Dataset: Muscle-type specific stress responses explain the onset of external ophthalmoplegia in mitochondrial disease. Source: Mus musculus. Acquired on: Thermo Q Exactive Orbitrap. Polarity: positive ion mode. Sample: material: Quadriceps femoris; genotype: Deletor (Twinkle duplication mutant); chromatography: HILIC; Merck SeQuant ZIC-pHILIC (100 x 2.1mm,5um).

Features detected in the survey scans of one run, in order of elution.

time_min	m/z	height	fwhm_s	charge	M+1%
6.06	162.112	1.8e5	9	-	-
6.06	144.148	1.7e5	15	-	-
6.08	196.984	9.1e5	17	-	-
6.08	144.097	5.8e5	7	-	-
6.08	370.956	3.3e5	17	-	-
6.08	250.080	2.8e5	14	-	-
6.08	198.185	1.6e5	20	-	-
6.10	102.091	3.4e5	23	-	-
6.10	372.186	2.7e5	10	-	-
6.10	215.125	2.1e5	14	-	-
6.10	243.010	2.0e5	19	-	-
6.10	204.097	1.6e5	10	-	-
6.12	75.100	2.1e5	52	-	-
6.14	90.055	7.1e5	46	-	-
6.14	239.050	4.8e5	15	-	-
6.14	172.206	1.7e5	8	-	-
6.16	236.165	7.2e5	13	-	-
6.16	166.159	1.9e5	7	-	-
6.21	83.022	4.1e5	14	-	-
6.21	265.129	2.4e5	9	-	-
6.21	239.102	2.1e5	7	-	-
6.21	232.129	1.7e5	7	-	-
6.23	273.167	4.3e5	19	-	-
6.23	172.133	1.6e5	7	-	-
6.23	306.264	1.6e5	9	-	-
6.25	85.028	9.4e5	5	-	-
6.25	105.042	6.3e5	28	-	-
6.25	268.141	6.2e5	10	-	-
6.25	297.154	5.0e5	6	-	-
6.25	207.036	4.5e5	6	-	-
6.25	310.132	4.3e5	6	-	-
6.25	131.045	4.0e5	6	-	-
6.25	185.053	3.4e5	6	-	-
6.25	215.139	3.2e5	7	-	-
6.25	84.064	2.9e5	20	-	-
6.25	332.114	2.8e5	5	-	-
6.25	331.209	2.1e5	19	-	-
6.25	377.142	1.9e5	6	-	-
6.25	274.140	1.6e5	6	-	-
6.27	107.967	2.6e6	7	-	-
6.27	62.037	1.7e6	17	-	-
6.27	269.125	8.0e5	7	-	-
6.27	161.092	7.1e5	9	-	-
6.27	192.945	4.7e5	5	-	-
6.27	123.941	3.9e5	5	-	-
6.27	122.069	3.7e5	16	-	-
6.27	147.959	3.4e5	7	-	-
6.27	330.060	2.9e5	5	-	-
6.27	291.106	2.6e5	5	-	-
6.27	267.121	2.5e5	8	-	-
6.27	244.005	2.1e5	5	-	-
6.29	239.106	1.2e6	8	-	-
6.29	148.994	4.4e5	7	-	-
6.31	58.065	1.2e6	13	-	-
6.31	261.088	4.0e5	8	-	-
6.31	197.981	2.9e5	6	-	-
6.33	261.044	4.0e5	7	-	-
6.33	120.102	3.1e5	16	-	-
6.35	144.138	9.5e5	19	-	-
6.37	232.033	5.1e5	12	-	-
6.39	176.066	2.9e6	13	-	-
6.39	216.058	2.8e6	15	-	-
6.39	60.081	7.7e5	6	-	-
6.39	100.112	6.1e5	6	-	-
6.41	187.108	9.9e5	12	-	-
6.43	58.064	1.2e6	10	-	-
6.43	132.097	1.0e6	13	-	-
6.43	132.109	7.8e5	12	-	-
6.43	329.142	7.6e5	10	-	-
6.45	204.436	8.9e5	17	-	-
6.45	133.099	6.6e5	14	-	-
6.45	282.030	5.6e5	9	-	-
6.45	173.129	4.7e5	12	-	-
6.47	174.014	1.1e6	10	-	-
6.49	205.116	1.4e6	22	-	-
6.49	195.996	9.4e5	13	-	-
6.49	85.026	7.2e5	20	-	-
6.49	206.076	6.9e5	14	-	-
6.52	205.119	2.9e6	14	-	-
6.52	407.239	2.7e6	17	1	27
6.52	403.067	1.4e6	12	-	-
6.52	490.198	7.4e5	9	-	-
6.52	130.050	6.7e5	17	-	-
6.52	266.097	6.0e5	19	-	-
6.54	100.112	1.4e6	16	-	-
6.54	106.972	1.2e6	41	-	-
6.54	203.812	1.1e6	19	-	-
6.54	167.031	8.6e5	9	-	-
6.54	204.356	8.5e5	21	-	-
6.54	147.003	4.4e5	14	-	-
6.56	102.091	1.4e6	22	-	-
6.56	59.072	6.6e5	22	-	-
6.56	91.687	3.8e5	23	-	-
6.58	60.081	1.1e6	20	-	-
6.60	145.050	1.8e6	23	-	-
6.60	207.130	1.7e6	20	-	-
6.60	203.890	8.8e5	21	-	-
6.60	261.127	5.5e5	14	-	-
6.62	381.085	2.9e6	19	-	-
6.62	58.064	1.3e6	5	-	-
6.62	259.079	4.6e5	9	-	-
6.62	69.045	3.0e5	23	-	-
6.64	251.185	7.1e5	33	-	-
6.66	168.946	1.9e6	22	-	-
6.66	204.147	1.4e6	22	-	-
6.66	136.097	6.8e5	16	-	-
6.66	162.076	4.3e5	13	-	-
6.68	328.160	7.7e5	13	-	-
6.70	184.920	1.0e6	26	-	-
6.70	191.102	5.6e5	16	-	-
6.72	234.918	4.8e5	10	-	-
6.76	102.128	4.0e5	10	-	-
6.76	95.060	2.6e5	8	-	-
6.78	321.202	1.3e6	12	1	27
6.78	202.119	4.4e5	16	-	-
6.78	128.070	2.4e5	5	-	-
6.79	186.113	9.3e5	13	-	-
6.79	321.154	8.7e5	13	-	-
6.79	167.043	7.9e5	12	-	-
6.79	222.020	5.5e5	10	-	-
6.79	200.894	3.4e5	17	-	-
6.81	118.080	1.9e6	9	-	-
6.81	215.043	1.8e6	12	-	-
6.81	84.044	1.2e6	15	-	-
6.81	118.079	1.2e6	14	-	-
6.81	221.051	7.8e5	8	-	-
6.81	246.033	6.2e5	12	-	-
6.81	291.265	3.0e5	14	-	-
6.81	343.135	3.0e5	10	-	-
6.83	229.142	5.8e5	8	-	-
6.83	158.040	3.3e5	13	-	-
6.83	163.133	2.7e5	12	-	-
6.85	118.051	1.9e6	10	-	-
6.85	308.182	9.6e5	13	-	-
6.85	244.152	6.2e5	10	-	-
6.85	196.035	4.9e5	17	-	-
6.85	237.025	3.8e5	6	-	-
6.85	56.050	3.7e5	20	-	-
6.85	248.124	3.5e5	17	-	-
6.87	180.061	1.5e6	10	-	-
6.87	184.064	1.1e6	19	-	-
6.87	276.156	6.8e5	13	-	-
6.87	346.234	3.7e5	10	-	-
6.87	416.250	3.4e5	12	-	-
6.89	156.042	2.4e6	17	-	-
6.89	216.059	1.2e6	15	-	-
6.89	232.032	6.4e5	14	-	-
6.89	132.107	6.1e5	7	-	-
6.89	212.103	2.5e5	9	-	-
6.91	257.147	2.3e6	10	-	-
6.91	176.066	9.1e5	12	-	-
6.91	273.121	4.7e5	9	-	-
6.91	192.024	3.9e5	13	-	-
6.91	112.051	3.6e5	15	-	-
6.91	205.121	2.4e5	9	-	-
6.91	211.069	2.3e5	9	-	-
6.91	132.061	2.3e5	8	-	-
6.91	192.040	2.3e5	8	-	-
6.93	118.093	1.5e6	13	-	-
6.93	118.096	1.3e6	8	-	-
6.93	72.081	7.6e5	10	-	-
6.93	191.150	5.9e5	22	-	-
6.93	122.946	3.2e5	19	-	-
6.93	288.192	2.8e5	12	-	-
6.93	299.163	2.4e5	14	-	-
6.95	118.122	1.1e6	9	-	-
6.95	133.099	4.1e5	17	-	-
6.95	222.149	3.7e5	14	-	-
6.95	334.160	3.7e5	24	-	-
6.95	69.070	3.2e5	13	-	-
6.95	315.158	2.4e5	7	-	-
6.97	257.074	5.9e5	15	-	-
6.97	189.087	5.7e5	20	-	-
6.97	176.139	3.3e5	19	-	-
6.97	84.064	2.8e5	43	-	-
6.97	60.077	2.5e5	12	-	-
6.99	118.121	1.8e6	20	-	-
6.99	132.096	6.3e5	16	-	-
6.99	148.060	3.1e5	12	-	-
6.99	392.218	2.7e5	31	-	-
7.01	118.053	8.9e5	8	-	-
7.01	235.093	4.7e5	13	-	-
7.01	366.187	3.4e5	6	-	-
7.01	103.050	3.2e5	10	-	-
7.01	118.224	2.9e5	6	-	-
7.01	130.050	2.8e5	8	-	-
7.01	386.167	2.8e5	13	-	-
7.01	186.944	2.3e5	13	-	-
7.03	273.048	2.1e6	14	-	-
7.03	400.183	1.8e6	8	1	18
7.03	229.167	7.2e5	7	-	-
7.03	181.010	4.8e5	17	-	-
7.03	408.149	4.6e5	10	-	-
7.03	354.078	4.0e5	19	-	-
7.03	162.076	3.0e5	9	-	-
7.03	202.992	3.0e5	12	-	-
7.03	335.034	2.7e5	17	-	-
7.03	255.109	2.5e5	16	-	-
7.03	91.687	1.9e5	14	-	-
7.05	150.090	1.7e6	22	2	22
